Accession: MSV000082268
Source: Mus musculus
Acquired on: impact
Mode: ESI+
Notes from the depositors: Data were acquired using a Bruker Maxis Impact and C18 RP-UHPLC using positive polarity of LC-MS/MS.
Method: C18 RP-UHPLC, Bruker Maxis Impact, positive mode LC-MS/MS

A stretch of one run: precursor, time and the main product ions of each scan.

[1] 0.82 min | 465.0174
187.006;100
107.048;27
188.009;10
251.026;9
233.014;7
306.978;5
138.057;5
231.169;5

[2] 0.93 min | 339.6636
188.070;100
146.060;27
205.094;19
110.072;16
156.079;15
189.074;14
136.079;10
296.195;10
173.090;8
157.113;8
159.092;7
256.112;7
142.099;6
170.056;6
185.106;6
272.134;6
157.094;6

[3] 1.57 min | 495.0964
245.033;100
361.059;87
227.021;32
362.062;15
343.048;14
209.013;13
263.043;12
191.002;8
246.036;5
363.063;4
178.997;2
228.023;2
215.018;2
247.034;2
344.048;2

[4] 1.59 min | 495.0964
245.033;100
361.059;88
227.023;30
362.062;19
209.012;17
343.049;14
191.000;12
263.040;8
247.035;5
344.055;4
246.037;4
228.025;4
264.042;3
203.022;3
198.988;3
213.007;3
231.019;3
363.057;3
217.083;2

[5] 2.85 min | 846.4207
217.118;100
331.161;100
304.113;99
417.197;90
630.309;88
846.419;80
399.187;71
516.266;69
613.285;38
286.100;35
389.199;32
314.134;30
612.300;28
498.258;24
631.313;23
217.082;21
430.226;21
595.274;20
371.190;18
517.270;18
332.165;17
313.149;16
585.287;15
218.121;14
418.197;13
488.265;13
486.219;12
201.122;12
297.112;12
468.206;12
287.098;12
829.386;11
531.240;11
305.118;11
214.117;11
216.100;10

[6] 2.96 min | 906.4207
473.224;100
906.421;58
474.228;23
356.145;18
227.102;14
276.134;13
434.203;12
455.214;8
333.155;7
120.081;7
888.409;7
631.294;6
789.342;6
514.217;5
574.273;5
416.194;5
406.211;4
199.107;4
357.150;4
475.228;4
660.298;4
613.282;4
229.117;4
165.102;4
435.206;4
389.177;3
247.128;3
889.400;3
632.297;3
259.104;3
390.179;3
358.159;3
790.349;3
496.205;3
287.135;2
376.170;2

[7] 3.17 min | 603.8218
136.075;100
239.101;25
137.079;10
169.098;9
343.234;8
270.142;7
256.092;6
511.322;6
129.103;6
282.183;6
454.228;5
199.109;5
197.128;5
345.140;4
86.097;4
602.282;4
207.111;4
213.123;4
222.077;4
84.082;4
229.156;4
274.100;4
203.101;4
440.248;4
242.189;3
145.098;3
449.256;3
201.125;3
327.130;3
339.204;3
555.276;3
199.069;3
141.102;3
159.093;3
475.772;2
119.048;2

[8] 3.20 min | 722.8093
187.144;100
215.139;51
219.133;24
302.172;22
234.122;15
229.153;12
216.145;11
188.147;11
262.119;10
303.173;7
185.090;7
344.167;6
258.111;5
213.089;5
616.240;5
201.123;5
118.086;4
120.079;4
173.129;4
348.174;4
101.071;4
143.120;4
157.098;4
320.072;4
216.097;4
563.244;3
581.190;3
331.139;3
411.153;3
563.728;3
203.101;3
211.143;3
84.046;3
200.140;3
136.076;3
187.105;3

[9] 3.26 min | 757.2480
385.127;100
105.034;34
267.086;25
367.117;21
386.132;15
249.077;13
322.096;13
757.252;11
126.057;10
387.223;9
217.118;9
231.061;8
127.040;7
387.133;7
229.152;7
204.089;5
107.052;5
136.075;5
321.112;5
263.137;4
120.078;4
106.036;4
339.118;3
243.134;3
754.404;3
233.147;3
173.127;3
343.238;3
138.054;3
145.056;3
185.095;3
323.095;3
441.205;3
155.081;3
130.087;3
431.188;3

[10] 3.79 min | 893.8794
462.267;100
480.278;41
463.270;28
498.288;27
337.252;15
481.280;12
499.291;8
464.267;8
338.255;5
516.301;4
482.279;3
319.243;3
500.293;2

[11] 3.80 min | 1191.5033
462.267;100
480.278;72
498.288;67
463.270;27
481.281;20
499.291;19
516.299;15
1013.580;13
1031.590;13
1111.547;9
1014.583;8
337.252;8
1032.591;7
464.269;7
1112.549;6
482.279;5
500.291;5
517.302;5
1093.536;4
1033.596;3
1015.585;3
995.570;3
1113.550;3
1094.539;2

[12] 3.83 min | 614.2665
462.266;100
536.236;39
463.271;31
337.251;29
502.256;22
484.249;21
520.271;20
148.004;18
537.239;14
480.280;13
500.216;13
395.256;12
518.223;9
319.241;8
464.269;7
338.253;7
208.063;6
481.240;6
538.238;5
498.286;5
227.145;5
481.285;5
126.021;4
199.146;4
538.267;4
501.218;3
481.742;3
213.162;3
359.237;3
227.178;3
503.262;3
465.274;2
499.293;2
352.160;2
377.250;2
241.195;2

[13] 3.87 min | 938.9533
462.268;100
480.278;35
498.289;26
463.268;26
186.122;24
337.249;17
520.269;15
214.119;15
464.272;14
481.289;11
516.302;9
709.375;8
496.280;8
338.258;7
870.423;7
520.185;7
536.228;7
173.126;7
346.125;7
720.294;6
284.119;6
303.167;6
397.201;6
462.219;6
482.283;6
839.423;6
499.293;6
839.349;6
326.252;5
233.150;5
346.165;5
433.163;5
537.243;5
813.879;5

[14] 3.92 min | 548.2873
546.352;100
156.077;97
110.072;39
528.342;20
159.093;17
120.082;13
510.334;12
86.097;11
493.996;10
157.079;9
229.154;9
144.078;8
545.345;7
137.061;7
169.134;6
499.265;6
160.092;5
481.208;5
130.065;5
180.102;5
213.123;5
303.160;5
529.346;5
233.160;5
145.076;5
70.066;4
136.075;4
368.125;4

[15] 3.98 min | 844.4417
279.133;100
343.198;47
280.134;28
212.103;13
303.174;13
344.202;9
392.217;9
362.167;8
219.149;7
591.793;6
180.102;6
326.177;6
592.299;6
480.277;6
137.055;6
86.097;6
120.080;6
126.052;5
461.242;5
246.144;5
228.137;5
433.246;5
462.271;5
171.110;4
167.076;4
225.107;4
129.104;4

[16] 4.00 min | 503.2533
272.128;100
379.133;20
273.131;19
366.170;18
138.091;16
260.127;11
107.050;6
154.086;5
367.173;5
380.135;3
261.132;3
274.135;3
254.117;3
503.253;2

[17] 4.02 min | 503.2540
272.128;100
138.091;21
273.131;19
366.170;18
260.128;15
107.049;7
367.173;5
379.131;5
154.086;5
261.130;3
274.134;2
306.148;2

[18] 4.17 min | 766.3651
180.101;100
303.169;89
339.117;75
464.201;22
304.171;20
340.124;12
137.059;8
181.104;8
124.075;6
465.211;6
327.122;6
341.123;5
766.365;5
272.128;4
159.081;4
227.159;3
302.153;3
593.324;3
291.145;3
482.153;3

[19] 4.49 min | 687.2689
397.107;100
303.170;51
180.101;48
299.138;32
398.109;19
562.184;12
304.172;11
464.219;8
300.141;5
181.107;5
399.108;5
371.260;4
465.220;4
563.188;4
305.179;3
124.076;3
395.091;2
166.084;2
137.060;2
379.100;2
301.144;2
462.268;2

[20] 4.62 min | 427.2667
427.268;100
353.246;17
411.288;17
371.254;15
425.246;14
145.101;12
180.102;10
135.117;8
173.131;8
159.114;7
161.130;7
399.118;7
335.230;7
252.186;6
169.099;6
253.194;5
197.130;5
149.133;5
107.049;5
354.246;5
121.100;5
401.140;5
135.083;5
201.162;5
245.157;5
171.117;5
211.142;5

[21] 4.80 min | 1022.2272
373.274;100
355.263;84
374.277;25
356.266;22
391.285;15
337.252;7
375.280;4
392.288;4
357.269;3
817.580;3
409.294;2

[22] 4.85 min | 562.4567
562.456;100
438.325;28
544.449;17
414.340;13
126.021;11
277.217;10
432.344;9
545.454;8
396.331;6
526.433;6
439.322;5
355.262;5
543.340;5
559.330;5
437.339;5
180.102;5
149.098;4
149.127;4
415.339;4
211.147;4
147.116;4

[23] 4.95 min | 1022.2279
373.274;100
391.284;71
355.263;67
374.277;27
392.288;19
356.266;18
337.252;7
817.583;6
818.586;3
375.280;3
393.290;3
357.270;2

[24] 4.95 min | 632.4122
632.411;100
355.263;54
447.241;40
465.254;19
373.272;14
356.265;12
429.229;10
448.241;9
446.281;8
419.264;8
483.264;7
410.257;7
159.116;6
337.252;6
446.779;6
623.406;6
147.115;5
437.271;5
466.255;4
410.758;4
623.909;4
195.137;4
605.395;4
161.131;3
437.777;3
401.256;3
614.404;3
411.221;2
374.278;2
149.131;2
411.256;2
133.100;2
614.896;2
213.163;2
199.148;2
177.126;2

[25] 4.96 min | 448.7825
447.242;100
355.263;34
429.231;33
411.222;10
159.114;10
147.115;9
356.263;9
430.235;8
161.132;8
95.086;6
446.275;6
373.275;5
195.139;5
173.131;5
410.258;5
199.147;5
437.272;4
145.102;4
419.265;4
133.104;4
337.248;4
119.086;4
107.087;3
412.218;3
187.146;3
446.780;3
135.117;3
105.070;3
235.170;3
374.271;3
185.131;3
175.111;3
157.103;3
213.164;3
131.085;3
175.149;3

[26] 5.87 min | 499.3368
191.033;100
499.339;71
285.077;49
311.090;48
405.132;35
209.044;22
497.318;17
179.034;15
149.096;14
312.095;13
286.078;13
299.090;12
406.136;7
357.243;6
210.043;6
496.324;5
107.046;5
165.092;5
192.034;5
462.289;5

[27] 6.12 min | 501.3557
501.356;100
499.316;15
483.343;10
155.012;9
498.332;7
499.379;6
439.324;4

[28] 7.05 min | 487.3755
343.311;100
337.271;51
485.317;35
151.075;32
341.310;30
344.316;23
342.310;22
310.310;21
152.082;19
311.316;19
484.337;18
485.282;18

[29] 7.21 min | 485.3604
485.361;100
483.346;5
483.314;4
303.188;3
304.183;3

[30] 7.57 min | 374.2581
337.204;100
149.012;49
131.001;29
338.208;20
319.195;19
355.216;17
167.023;17
112.029;16
197.119;11
263.236;9
223.048;8
109.101;8
95.086;7
206.125;6
121.036;5
123.116;5
100.992;5
147.115;5
245.223;4
81.071;4
341.198;4
356.223;4
112.988;3
121.102;3
93.071;3
107.085;3
135.115;3
149.132;3
339.207;3
133.101;2
320.195;2
150.016;2

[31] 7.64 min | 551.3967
374.258;100
337.205;70
374.760;52
197.119;29
206.124;26
149.012;19
338.208;15
375.261;14
243.143;14
319.194;13
131.002;11
167.023;10
355.215;9
263.236;9
393.232;8
337.272;6
123.117;4
95.086;4
109.102;3
375.762;3
339.210;3
320.197;3
223.048;3
81.071;2
338.279;2
376.256;2
215.129;2
356.222;2
137.133;2

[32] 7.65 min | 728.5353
374.258;100
377.266;77
374.760;49
375.261;14
378.270;12
337.205;9
197.119;7
206.124;6
243.143;6
375.762;3
376.256;2
393.230;2
337.274;2

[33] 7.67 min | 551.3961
374.258;100
337.205;86
374.760;53
197.119;34
206.124;27
149.011;24
243.143;17
338.209;17
167.023;15
319.194;14
375.262;14
131.002;13
355.214;13
393.233;8
263.236;7
337.274;7
95.086;5
223.050;5
320.197;4
207.127;4
81.072;4
338.279;4
356.220;3
109.102;3
123.117;3
149.130;3
135.117;3
137.131;3
341.197;2
161.133;2
175.147;2
376.254;2
93.071;2

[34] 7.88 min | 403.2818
403.281;100
329.200;11
311.190;11
120.081;7
283.265;3

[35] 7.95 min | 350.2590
331.216;100
313.205;37
149.012;32
131.001;26
223.049;24
332.218;19
112.029;18
167.020;15
295.194;9
314.210;7
121.033;6
95.084;5
231.144;4
81.071;3
112.991;3
313.272;3
83.088;3
333.219;3
335.210;3
173.130;3
350.262;3

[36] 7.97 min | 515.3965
350.258;100
331.216;56
231.142;55
350.761;43
387.241;41
112.028;34
513.354;32
223.049;31
313.206;31
131.002;15
149.010;14
405.253;13
332.217;11
121.033;10
240.148;9
167.022;9
351.261;8
313.275;7
388.247;7
369.229;7
212.137;6
349.229;6
224.051;5
295.193;5
109.099;5

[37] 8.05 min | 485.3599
485.358;100
321.276;73
322.278;15
323.282;3
483.344;3
186.066;2

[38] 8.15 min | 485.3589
485.361;100
321.276;64
483.381;36
187.036;32
322.279;14
483.307;6
188.040;4
319.261;3
205.046;3
454.340;2

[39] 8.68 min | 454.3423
454.341;100
172.049;18
165.090;8
305.282;7
173.056;5
151.078;5
177.092;5

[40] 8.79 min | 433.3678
151.074;100
191.108;25
152.078;10
150.066;4
414.344;3
177.083;3

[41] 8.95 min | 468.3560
468.358;100
186.065;12
305.283;7
204.076;5
187.068;2
306.286;2

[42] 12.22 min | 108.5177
99.948;100
97.009;70
90.948;69
57.937;63
101.948;53
72.939;39
96.010;38
88.005;33
87.005;29
92.949;25
106.015;25
102.956;20
100.944;15
55.939;10
